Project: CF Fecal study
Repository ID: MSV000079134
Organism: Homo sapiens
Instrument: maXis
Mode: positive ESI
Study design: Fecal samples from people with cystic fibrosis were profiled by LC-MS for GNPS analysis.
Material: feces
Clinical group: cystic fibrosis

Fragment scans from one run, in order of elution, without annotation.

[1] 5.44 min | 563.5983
{"mz": [102.0670, 124.0795, 133.0855, 134.0882, 146.0936, 155.0992, 168.1067, 177.1120, 199.1257, 221.1372, 243.1523, 265.1636, 287.1740, 300.1928, 305.8656, 314.8636, 317.7029, 344.2191, 547.3386, 553.3428, 553.5938, 553.8510, 556.0032, 557.5997, 557.8492, 558.1000, 558.3611, 561.8574],
 "intensity": [341, 283, 999, 106, 264, 129, 105, 862, 180, 572, 312, 271, 99, 129, 137, 112, 162, 138, 108, 274, 307, 208, 142, 406, 448, 232, 107, 181]}

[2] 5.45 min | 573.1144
{"mz": [102.0669, 124.0798, 131.0720, 133.0860, 134.0895, 146.0926, 155.0979, 175.0961, 177.1119, 199.1230, 221.1377, 243.1497, 265.1646, 295.6919, 300.1900, 305.8660, 309.1895, 335.2180, 339.7160, 361.7303, 564.3520, 564.5986, 564.8511, 568.6047, 568.8574, 569.1078, 569.3597, 573.1082],
 "intensity": [306, 267, 77, 999, 80, 153, 166, 63, 477, 74, 245, 145, 140, 90, 86, 63, 90, 87, 71, 76, 179, 172, 175, 255, 351, 239, 222, 202]}

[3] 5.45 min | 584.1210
{"mz": [102.0664, 124.0800, 133.0854, 146.0925, 155.0984, 177.1114, 199.1238, 221.1373, 243.1521, 265.1638, 270.8381, 295.6887, 300.1903, 314.8681, 317.7047, 339.7134, 353.2138, 575.3541, 575.6063, 575.8571, 576.3613, 579.6135, 579.8627, 580.1155, 580.3666, 580.6141, 581.0989, 584.1187],
 "intensity": [379, 549, 999, 210, 250, 668, 132, 385, 234, 188, 118, 174, 98, 94, 160, 141, 99, 218, 308, 294, 97, 686, 786, 518, 237, 126, 165, 304]}

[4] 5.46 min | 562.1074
{"mz": [102.0666, 117.0896, 124.0800, 131.0692, 133.0858, 146.0927, 155.0985, 166.0929, 177.1113, 199.1251, 221.1369, 243.1500, 265.1628, 291.1872, 295.6887, 305.8622, 314.8668, 317.7042, 339.7158, 353.2162, 553.3398, 553.5920, 553.8434, 556.0151, 557.6024, 557.8490, 558.1010, 562.1078],
 "intensity": [261, 140, 371, 124, 999, 357, 265, 102, 637, 312, 532, 351, 228, 128, 116, 145, 203, 120, 131, 162, 216, 244, 130, 140, 257, 310, 298, 109]}

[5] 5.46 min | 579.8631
{"mz": [102.0667, 124.0796, 133.0854, 146.0945, 155.0981, 168.1047, 177.1115, 199.1238, 221.1366, 243.1481, 256.1632, 265.1638, 287.1777, 291.1920, 295.6906, 300.1918, 305.8652, 309.1909, 317.6992, 320.8702, 335.2141, 339.7139, 339.9700, 361.7244, 575.3586, 575.6028, 575.8623, 579.8570],
 "intensity": [374, 379, 999, 207, 223, 129, 986, 248, 753, 176, 140, 224, 196, 133, 155, 204, 201, 194, 173, 180, 166, 163, 145, 132, 259, 216, 186, 388]}

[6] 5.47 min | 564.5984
{"mz": [102.0659, 124.0783, 133.0859, 146.0923, 155.0976, 168.1016, 177.1123, 199.1251, 221.1369, 243.1501, 256.1573, 265.1629, 286.1858, 295.6902, 296.1991, 300.1893, 309.1912, 314.8644, 315.1992, 317.6970, 350.2269, 553.3452, 553.8412, 557.5974, 557.8502, 558.1033, 559.0873, 561.8563],
 "intensity": [326, 321, 999, 223, 198, 146, 542, 243, 491, 254, 100, 203, 136, 141, 118, 143, 160, 164, 102, 125, 105, 177, 105, 123, 137, 185, 136, 185]}

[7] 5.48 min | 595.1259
{"mz": [102.0662, 124.0799, 133.0850, 134.0872, 146.0922, 155.0977, 175.0948, 177.1108, 199.1232, 221.1374, 243.1491, 265.1633, 291.1880, 300.1913, 317.7000, 349.8910, 586.3613, 586.6111, 586.8635, 587.1116, 587.3602, 590.6179, 590.8675, 591.1168, 591.3681, 591.6160, 591.8605, 595.1248],
 "intensity": [343, 418, 999, 79, 230, 220, 78, 557, 135, 280, 169, 114, 67, 120, 106, 73, 163, 203, 154, 125, 71, 424, 739, 433, 292, 98, 104, 302]}

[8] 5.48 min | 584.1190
{"mz": [102.0661, 124.0788, 133.0854, 146.0925, 155.0981, 177.1100, 199.1232, 221.1369, 243.1489, 265.1611, 295.6883, 300.1893, 309.1881, 317.7016, 353.2148, 575.3556, 575.6036, 575.8553, 576.1103, 579.6099, 579.8622, 580.1124, 580.3641, 580.6104, 580.8533, 581.1006, 581.3505, 584.1158],
 "intensity": [407, 293, 999, 99, 120, 546, 175, 353, 184, 193, 165, 105, 97, 105, 95, 169, 147, 163, 157, 386, 531, 432, 245, 115, 122, 96, 101, 357]}

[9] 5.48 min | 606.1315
{"mz": [102.0664, 124.0798, 133.0850, 134.0871, 146.0920, 155.0971, 177.1106, 199.1236, 221.1366, 243.1491, 265.1612, 305.8622, 314.8641, 317.7016, 339.7162, 597.3679, 597.6171, 597.8662, 598.1190, 600.0300, 601.6248, 601.8754, 602.1260, 602.3782, 602.6276, 602.8676, 603.1157, 606.1301],
 "intensity": [338, 346, 999, 108, 305, 226, 616, 125, 318, 107, 107, 99, 97, 100, 113, 176, 345, 257, 123, 96, 580, 748, 672, 364, 240, 210, 162, 525]}

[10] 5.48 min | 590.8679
{"mz": [102.0659, 117.0883, 124.0796, 133.0843, 146.0930, 155.0960, 168.1049, 177.1111, 178.1138, 199.1228, 221.1360, 243.1502, 256.1632, 265.1625, 271.1756, 287.1714, 295.6873, 300.1887, 305.8645, 309.1907, 314.8682, 315.1989, 317.7008, 343.9729, 361.7229, 586.3610, 586.8557, 590.8682],
 "intensity": [301, 108, 187, 999, 199, 340, 124, 764, 123, 231, 520, 134, 101, 300, 131, 100, 185, 128, 92, 133, 153, 114, 127, 109, 111, 182, 103, 320]}

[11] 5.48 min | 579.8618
{"mz": [102.0666, 124.0789, 133.0843, 146.0913, 155.0982, 177.1113, 199.1235, 221.1384, 230.1496, 243.1495, 254.1449, 265.1637, 270.8360, 300.1862, 305.8597, 309.1865, 314.8635, 315.1933, 317.7046, 339.7134, 339.9668, 344.2107, 350.9730, 353.2133, 529.3154, 575.3526, 576.3565, 579.8658],
 "intensity": [276, 319, 999, 229, 282, 606, 350, 543, 141, 463, 105, 300, 254, 196, 153, 183, 161, 125, 135, 165, 105, 141, 145, 136, 110, 142, 105, 256]}

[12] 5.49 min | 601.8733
{"mz": [102.0656, 124.0787, 131.0690, 133.0844, 146.0923, 155.0972, 168.1040, 175.0950, 177.1101, 221.1360, 243.1523, 256.1620, 265.1620, 270.8369, 287.1759, 295.6878, 300.1875, 305.8626, 309.1867, 339.7151, 344.2195, 349.8883, 358.8881, 361.7287, 597.3660, 597.6185, 597.8683, 601.8735],
 "intensity": [503, 240, 95, 999, 145, 217, 119, 80, 594, 338, 189, 80, 183, 82, 96, 98, 171, 109, 141, 164, 93, 87, 85, 107, 210, 155, 96, 341]}
